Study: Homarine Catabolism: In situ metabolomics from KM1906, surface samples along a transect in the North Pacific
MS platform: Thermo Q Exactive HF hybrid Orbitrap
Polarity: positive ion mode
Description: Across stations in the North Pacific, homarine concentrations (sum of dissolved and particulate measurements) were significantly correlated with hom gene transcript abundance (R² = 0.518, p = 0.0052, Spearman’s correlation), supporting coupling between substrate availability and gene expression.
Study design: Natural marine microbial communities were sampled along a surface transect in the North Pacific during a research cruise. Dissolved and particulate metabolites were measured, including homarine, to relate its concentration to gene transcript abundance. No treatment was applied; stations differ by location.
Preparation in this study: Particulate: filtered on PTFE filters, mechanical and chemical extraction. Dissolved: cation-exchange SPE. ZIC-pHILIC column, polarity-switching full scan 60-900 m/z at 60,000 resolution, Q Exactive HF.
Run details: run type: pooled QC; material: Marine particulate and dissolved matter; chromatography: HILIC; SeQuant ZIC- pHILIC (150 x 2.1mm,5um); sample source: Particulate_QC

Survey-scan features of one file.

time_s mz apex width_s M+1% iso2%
115 417.271 3.3e4 11 - -
115 198.128 3.2e4 80 - -
116 302.196 1.6e5 9 - -
116 158.118 8.4e4 31 - -
116 391.961 4.2e4 71 - -
116 253.153 3.9e4 11 - -
116 320.207 3.4e4 23 - -
117 336.192 6.2e4 15 - -
117 262.144 4.4e4 27 - -
117 111.081 4.3e4 52 - -
117 134.090 3.1e4 10 - -
118 339.088 4.9e4 33 - -
118 680.481 3.3e4 28 - -
118 325.081 3.2e4 21 - -
118 328.233 3.1e4 6 - -
118 212.165 2.1e5 8 11 -
118 230.175 1.6e5 7 - -
118 318.182 9.2e4 11 - -
118 275.233 8.2e4 7 - -
118 139.112 3.7e4 41 - -
119 143.107 7.8e4 10 - -
119 328.223 6.5e4 14 - -
119 202.098 4.7e4 8 - -
119 181.122 4.7e4 52 - -
119 179.128 3.7e4 8 - -
119 229.199 3.3e4 72 - -
119 357.099 3.3e4 18 - -
119 187.144 3.1e4 18 - -
120 332.218 1.1e5 15 - -
120 185.117 5.2e4 30 - -
120 248.186 5.0e4 13 - -
120 313.996 3.5e4 30 - -
121 192.160 1.0e5 10 - -
121 167.107 9.0e4 22 - -
121 107.086 4.9e4 38 - -
121 244.264 3.7e4 67 - -
121 316.176 3.7e4 25 - -
122 123.092 1.2e5 13 - -
122 166.134 7.8e4 14 - -
122 281.099 6.4e4 9 - -
122 709.516 3.1e4 15 - -
122 301.115 3.1e4 7 - -
123 284.207 5.0e4 8 - -
123 174.149 5.0e4 12 - -
123 362.254 3.6e4 17 - -
124 249.127 2.2e5 11 - -
124 246.207 8.4e4 11 - -
124 180.102 8.1e4 10 - -
124 344.208 4.4e4 17 - -
125 307.118 1.2e5 7 - -
125 373.245 8.3e4 21 - -
125 371.327 3.7e4 23 - -
125 173.129 3.4e4 7 - -
125 340.349 3.2e4 9 - -
125 245.139 3.1e4 6 - -
126 117.103 3.2e4 21 - -
127 403.256 5.8e4 19 - -
127 679.513 3.8e4 17 - -
127 332.186 3.1e4 27 - -
128 152.128 9.5e4 7 - -
128 396.802 5.7e4 17 - -
128 117.091 4.4e4 8 - -
128 623.008 3.3e4 7 - -
129 160.133 1.5e5 7 - -
129 329.150 8.8e4 10 - -
129 453.344 6.7e4 15 - -
129 340.258 6.2e4 16 - -
129 403.173 5.3e4 8 - -
129 234.186 3.7e4 82 - -
130 240.181 1.2e5 7 - -
130 133.086 1.2e5 7 - -
130 177.112 7.7e4 7 - -
130 220.097 4.8e4 7 - -
130 196.108 4.2e4 9 - -
130 205.191 3.9e4 5 - -
130 320.164 3.7e4 11 - -
130 198.149 1.6e5 7 - -
130 226.144 1.5e5 9 - -
130 260.122 1.1e5 7 - -
130 216.160 1.1e5 7 - -
130 261.217 6.7e4 7 - -
132 263.139 1.1e5 12 - -
132 186.113 9.1e4 13 - -
132 230.140 8.9e4 399 - -
132 305.180 6.4e4 7 - -
132 189.114 6.4e4 64 - -
132 138.091 5.7e4 12 - -
132 245.150 5.5e4 7 - -
132 642.032 3.9e4 7 - -
132 170.154 3.7e4 7 - -
132 533.070 3.6e4 5 - -
132 338.056 3.4e4 34 - -
132 640.035 3.2e4 8 - -
132 261.154 3.1e4 6 - -
132 359.229 1.7e5 12 - -
132 402.234 7.0e4 10 - -
132 389.240 6.9e4 12 - -
132 593.330 4.6e4 7 - -
132 264.181 3.3e4 7 - -
133 181.026 1.5e5 7 - -
